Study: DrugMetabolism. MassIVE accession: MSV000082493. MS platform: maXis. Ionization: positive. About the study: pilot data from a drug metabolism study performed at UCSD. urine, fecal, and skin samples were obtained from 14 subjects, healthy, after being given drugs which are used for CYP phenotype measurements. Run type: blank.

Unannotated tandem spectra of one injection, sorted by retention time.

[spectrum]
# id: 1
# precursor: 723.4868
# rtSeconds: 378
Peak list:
(115.072 | 0.042)
(117.087 | 0.079)
(137.106 | 0.029)
(166.123 | 0.033)
(175.133 | 0.061)
(204.153 | 0.032)
(233.173 | 0.034)
(383.161 | 0.025)
(439.203 | 0.035)
(441.217 | 0.023)
(495.257 | 0.071)
(496.265 | 0.055)
(551.328 | 0.196)
(552.328 | 0.044)
(607.391 | 0.308)
(608.400 | 0.139)
(609.407 | 0.041)
(663.455 | 1.000)
(664.455 | 0.435)
(665.458 | 0.110)
(685.438 | 0.234)
(686.456 | 0.075)

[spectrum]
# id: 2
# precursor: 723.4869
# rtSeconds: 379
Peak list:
(117.085 | 0.022)
(327.078 | 0.045)
(383.139 | 0.070)
(439.204 | 0.084)
(495.265 | 0.253)
(496.273 | 0.072)
(551.330 | 0.354)
(552.334 | 0.134)
(607.392 | 0.467)
(608.394 | 0.145)
(609.397 | 0.046)
(663.362 | 0.032)
(663.453 | 1.000)
(664.459 | 0.434)
(665.460 | 0.113)
(666.467 | 0.022)
(685.437 | 0.258)
(686.436 | 0.145)
(687.447 | 0.025)

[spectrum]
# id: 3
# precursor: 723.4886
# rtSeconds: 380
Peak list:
(383.143 | 0.023)
(384.151 | 0.025)
(439.203 | 0.038)
(440.199 | 0.020)
(495.268 | 0.128)
(496.274 | 0.039)
(551.329 | 0.190)
(552.333 | 0.062)
(607.392 | 0.338)
(608.395 | 0.115)
(663.454 | 1.000)
(664.459 | 0.597)
(665.460 | 0.102)
(666.469 | 0.021)
(685.433 | 0.213)
(686.440 | 0.115)

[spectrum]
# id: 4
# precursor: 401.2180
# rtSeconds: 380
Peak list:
(149.984 | 0.156)
(199.073 | 0.132)
(207.028 | 0.083)
(230.034 | 0.118)
(247.921 | 0.087)
(325.106 | 0.087)
(336.989 | 0.101)
(339.001 | 0.090)
(352.678 | 1.000)
(353.182 | 0.316)
(353.681 | 0.701)
(354.186 | 0.167)
(355.674 | 0.090)
(368.992 | 0.118)
(378.003 | 0.191)
(380.000 | 0.087)
(387.004 | 0.160)
(388.000 | 0.104)
(390.711 | 0.135)
(390.746 | 0.135)
(399.225 | 0.104)
(399.316 | 0.132)

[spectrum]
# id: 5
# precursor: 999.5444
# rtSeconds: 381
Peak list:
(99.071 | 0.026)
(166.140 | 0.045)
(175.132 | 0.041)
(204.149 | 0.043)
(233.173 | 0.026)
(291.196 | 0.041)
(300.712 | 0.031)
(337.106 | 1.000)
(338.110 | 0.200)
(511.936 | 0.031)
(563.880 | 0.028)
(640.030 | 0.028)
(663.302 | 0.048)
(685.435 | 0.184)
(686.428 | 0.080)
(697.037 | 0.026)
(703.454 | 0.036)
(729.379 | 0.028)
(772.351 | 0.025)
(917.229 | 0.026)
(948.189 | 0.028)
(980.044 | 0.026)

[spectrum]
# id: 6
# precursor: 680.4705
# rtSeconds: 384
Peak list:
(190.897 | 0.118)
(233.172 | 0.114)
(235.092 | 0.110)
(262.134 | 0.132)
(273.188 | 0.118)
(296.981 | 0.158)
(317.022 | 0.132)
(337.106 | 0.364)
(365.137 | 0.807)
(371.251 | 0.145)
(400.257 | 0.123)
(409.053 | 0.158)
(439.195 | 0.127)
(495.260 | 0.259)
(551.325 | 0.149)
(605.355 | 0.114)
(607.386 | 0.184)
(608.393 | 0.136)
(620.146 | 0.158)
(663.459 | 1.000)
(664.463 | 0.241)
(677.433 | 0.136)

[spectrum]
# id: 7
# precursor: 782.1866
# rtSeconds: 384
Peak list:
(99.078 | 0.114)
(225.055 | 0.296)
(235.972 | 0.100)
(271.975 | 0.093)
(285.004 | 0.121)
(300.082 | 0.089)
(337.099 | 0.175)
(355.074 | 0.321)
(357.060 | 0.289)
(360.030 | 0.136)
(371.099 | 0.229)
(372.103 | 0.161)
(373.110 | 0.157)
(431.082 | 0.100)
(446.116 | 0.189)
(505.135 | 0.100)
(506.102 | 0.093)
(609.438 | 0.118)
(645.320 | 0.104)
(663.475 | 0.111)
(664.456 | 0.182)
(782.185 | 1.000)

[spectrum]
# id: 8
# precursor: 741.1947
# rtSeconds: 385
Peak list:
(167.053 | 0.114)
(221.085 | 0.085)
(225.041 | 0.284)
(239.096 | 0.204)
(281.048 | 0.127)
(285.008 | 0.082)
(299.062 | 1.000)
(300.061 | 0.205)
(301.062 | 0.091)
(355.072 | 0.365)
(356.069 | 0.101)
(359.032 | 0.430)
(360.032 | 0.136)
(415.039 | 0.360)
(416.040 | 0.106)
(417.041 | 0.090)
(429.089 | 0.442)
(430.094 | 0.182)
(431.089 | 0.111)
(503.111 | 0.545)
(504.109 | 0.266)
(505.103 | 0.157)

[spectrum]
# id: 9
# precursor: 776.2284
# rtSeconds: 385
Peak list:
(167.054 | 0.117)
(223.063 | 0.264)
(224.062 | 0.115)
(285.013 | 0.156)
(297.091 | 0.159)
(299.059 | 0.500)
(300.061 | 0.141)
(355.069 | 1.000)
(356.070 | 0.205)
(357.068 | 0.132)
(359.032 | 0.181)
(360.026 | 0.081)
(371.100 | 0.696)
(372.105 | 0.412)
(373.107 | 0.194)
(383.158 | 0.081)
(415.042 | 0.176)
(429.094 | 0.315)
(445.128 | 0.229)
(446.121 | 0.121)
(503.106 | 0.110)
(520.139 | 0.097)

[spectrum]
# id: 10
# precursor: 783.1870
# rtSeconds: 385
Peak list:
(101.100 | 0.039)
(137.104 | 0.070)
(195.980 | 0.045)
(233.162 | 0.074)
(281.057 | 0.055)
(285.011 | 0.041)
(299.066 | 0.053)
(337.102 | 0.048)
(357.066 | 0.063)
(359.064 | 0.049)
(361.034 | 0.063)
(371.100 | 0.055)
(373.080 | 0.039)
(374.105 | 0.060)
(446.113 | 0.048)
(492.033 | 0.041)
(505.089 | 0.043)
(577.886 | 0.046)
(615.071 | 0.039)
(781.183 | 1.000)
(781.307 | 0.055)
(783.185 | 0.507)

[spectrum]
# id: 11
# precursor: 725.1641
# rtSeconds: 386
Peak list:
(328.083 | 0.029)
(383.139 | 0.088)
(384.147 | 0.025)
(385.149 | 0.032)
(439.199 | 0.108)
(440.210 | 0.041)
(495.266 | 0.241)
(495.324 | 0.025)
(496.267 | 0.099)
(497.268 | 0.057)
(551.330 | 0.397)
(552.331 | 0.182)
(553.325 | 0.027)
(607.394 | 0.452)
(608.396 | 0.199)
(609.401 | 0.027)
(663.453 | 1.000)
(664.456 | 0.476)
(665.463 | 0.149)
(685.438 | 0.385)
(686.433 | 0.170)
(687.441 | 0.042)

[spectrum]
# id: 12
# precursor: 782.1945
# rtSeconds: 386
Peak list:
(99.076 | 0.079)
(117.066 | 0.065)
(117.088 | 0.160)
(124.083 | 0.144)
(175.133 | 0.171)
(186.140 | 0.116)
(225.046 | 0.069)
(233.170 | 0.062)
(293.152 | 0.062)
(299.080 | 0.148)
(355.071 | 0.167)
(357.069 | 0.160)
(358.074 | 0.132)
(359.041 | 0.067)
(371.105 | 0.116)
(372.109 | 0.116)
(373.092 | 0.227)
(374.096 | 0.107)
(523.456 | 0.097)
(663.449 | 0.104)
(778.666 | 0.090)
(782.186 | 1.000)

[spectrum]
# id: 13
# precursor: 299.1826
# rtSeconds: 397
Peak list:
(145.104 | 0.054)
(149.131 | 0.074)
(183.135 | 0.047)
(211.877 | 0.044)
(223.147 | 0.057)
(253.178 | 0.151)
(277.935 | 0.064)
(279.235 | 0.059)
(279.892 | 0.064)
(297.208 | 0.067)
(297.253 | 0.069)
(299.182 | 1.000)

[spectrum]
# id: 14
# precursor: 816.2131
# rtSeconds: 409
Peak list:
(167.053 | 0.120)
(221.084 | 0.190)
(223.063 | 0.066)
(239.096 | 0.289)
(281.053 | 0.113)
(285.013 | 0.132)
(299.063 | 0.531)
(300.065 | 0.139)
(301.059 | 0.130)
(355.070 | 1.000)
(356.070 | 0.239)
(357.070 | 0.270)
(359.030 | 0.113)
(359.067 | 0.095)
(360.025 | 0.068)
(373.082 | 0.108)
(415.038 | 0.198)
(429.094 | 0.141)
(489.050 | 0.060)
(503.110 | 0.178)
(504.101 | 0.107)
(505.114 | 0.079)

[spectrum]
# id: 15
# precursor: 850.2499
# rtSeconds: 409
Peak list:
(167.055 | 0.127)
(223.065 | 0.324)
(225.040 | 0.190)
(281.051 | 0.121)
(285.012 | 0.159)
(299.062 | 0.365)
(300.056 | 0.133)
(341.021 | 0.175)
(355.070 | 0.876)
(356.073 | 0.308)
(357.068 | 0.238)
(359.028 | 0.244)
(371.101 | 1.000)
(372.102 | 0.463)
(373.101 | 0.489)
(416.045 | 0.124)
(429.094 | 0.222)
(445.121 | 0.381)
(446.124 | 0.368)
(447.118 | 0.159)
(816.211 | 0.156)
(850.260 | 0.276)

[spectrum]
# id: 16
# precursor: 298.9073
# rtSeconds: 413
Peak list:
(89.051 | 0.500)
(115.963 | 0.440)
(159.982 | 0.380)
(173.079 | 0.600)
(189.003 | 0.440)
(205.161 | 0.420)
(210.892 | 0.780)
(232.913 | 0.340)
(239.153 | 0.800)
(260.896 | 0.440)
(277.916 | 1.000)
(278.914 | 0.420)
(279.056 | 0.440)
(279.195 | 0.380)

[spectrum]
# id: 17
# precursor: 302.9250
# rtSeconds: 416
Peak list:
(110.062 | 0.198)
(113.053 | 0.178)
(169.085 | 0.153)
(185.053 | 0.159)
(191.886 | 0.274)
(209.900 | 0.268)
(217.745 | 0.153)
(218.903 | 0.185)
(234.906 | 0.350)
(236.914 | 0.242)
(243.081 | 0.191)
(244.880 | 0.153)
(252.908 | 1.000)
(253.900 | 0.236)
(270.914 | 0.204)
(278.902 | 0.236)
(280.900 | 0.688)
(280.938 | 0.223)
(281.908 | 0.274)
(298.914 | 0.484)
(299.916 | 0.293)
(301.159 | 0.274)

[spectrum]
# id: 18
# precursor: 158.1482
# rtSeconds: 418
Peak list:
(76.929 | 0.175)
(97.098 | 0.225)
(102.085 | 0.158)
(115.961 | 1.000)
(117.952 | 0.300)
(133.961 | 0.292)
(134.991 | 0.183)
(139.921 | 0.158)
(139.983 | 0.158)
(148.960 | 0.342)

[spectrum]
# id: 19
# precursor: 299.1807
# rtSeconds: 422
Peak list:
(156.998 | 0.056)
(179.058 | 0.095)
(179.135 | 0.047)
(218.047 | 0.050)
(223.128 | 0.062)
(232.982 | 0.053)
(235.895 | 0.068)
(239.160 | 0.104)
(243.907 | 0.089)
(253.903 | 0.086)
(254.903 | 0.068)
(265.918 | 0.050)
(273.938 | 0.065)
(280.729 | 0.086)
(299.184 | 1.000)

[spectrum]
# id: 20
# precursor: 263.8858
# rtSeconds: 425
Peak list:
(150.954 | 0.060)
(152.058 | 0.060)
(153.087 | 0.063)
(213.878 | 0.063)
(213.896 | 0.063)
(216.884 | 0.060)
(220.983 | 0.078)
(222.865 | 0.140)
(235.903 | 0.048)
(236.918 | 0.063)
(238.890 | 0.054)
(240.877 | 0.066)
(253.902 | 0.152)
(254.902 | 0.093)
(262.100 | 0.119)
(262.135 | 1.000)

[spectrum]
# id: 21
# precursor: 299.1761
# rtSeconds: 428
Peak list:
(155.158 | 0.370)
(171.991 | 0.389)
(217.858 | 0.389)
(221.186 | 0.370)
(221.998 | 0.352)
(239.162 | 1.000)
(246.152 | 0.370)
(249.852 | 0.352)
(251.231 | 0.389)
(251.899 | 0.444)
(253.178 | 0.296)
(253.192 | 0.444)
(256.172 | 0.444)
(256.923 | 0.315)
(257.123 | 0.407)
(297.246 | 0.352)

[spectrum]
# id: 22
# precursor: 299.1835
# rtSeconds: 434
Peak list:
(87.041 | 0.051)
(178.989 | 0.094)
(199.059 | 0.048)
(217.881 | 0.065)
(225.051 | 0.059)
(232.893 | 0.057)
(239.154 | 0.068)
(241.186 | 0.057)
(242.879 | 0.057)
(252.042 | 0.062)
(253.171 | 0.045)
(256.990 | 0.062)
(297.162 | 0.054)
(299.182 | 1.000)

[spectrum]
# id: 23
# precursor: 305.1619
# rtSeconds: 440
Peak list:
(121.099 | 0.026)
(124.070 | 0.027)
(137.065 | 0.025)
(137.103 | 0.034)
(225.890 | 0.023)
(235.906 | 0.022)
(236.910 | 0.024)
(246.887 | 0.032)
(252.912 | 0.029)
(262.885 | 0.026)
(264.868 | 0.022)
(271.922 | 0.039)
(272.913 | 0.103)
(279.888 | 0.027)
(280.906 | 0.057)
(281.908 | 0.028)
(282.850 | 0.025)
(282.910 | 0.044)
(283.860 | 0.037)
(298.911 | 0.076)
(303.138 | 0.042)
(305.158 | 1.000)

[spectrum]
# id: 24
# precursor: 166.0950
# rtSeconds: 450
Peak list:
(85.061 | 0.230)
(111.063 | 0.177)
(122.073 | 0.230)
(124.084 | 0.859)
(125.066 | 0.283)
(125.085 | 0.398)
(125.974 | 0.159)
(126.082 | 0.159)
(138.091 | 0.266)
(148.068 | 0.257)
(148.085 | 1.000)
(149.080 | 0.266)
(151.084 | 0.257)
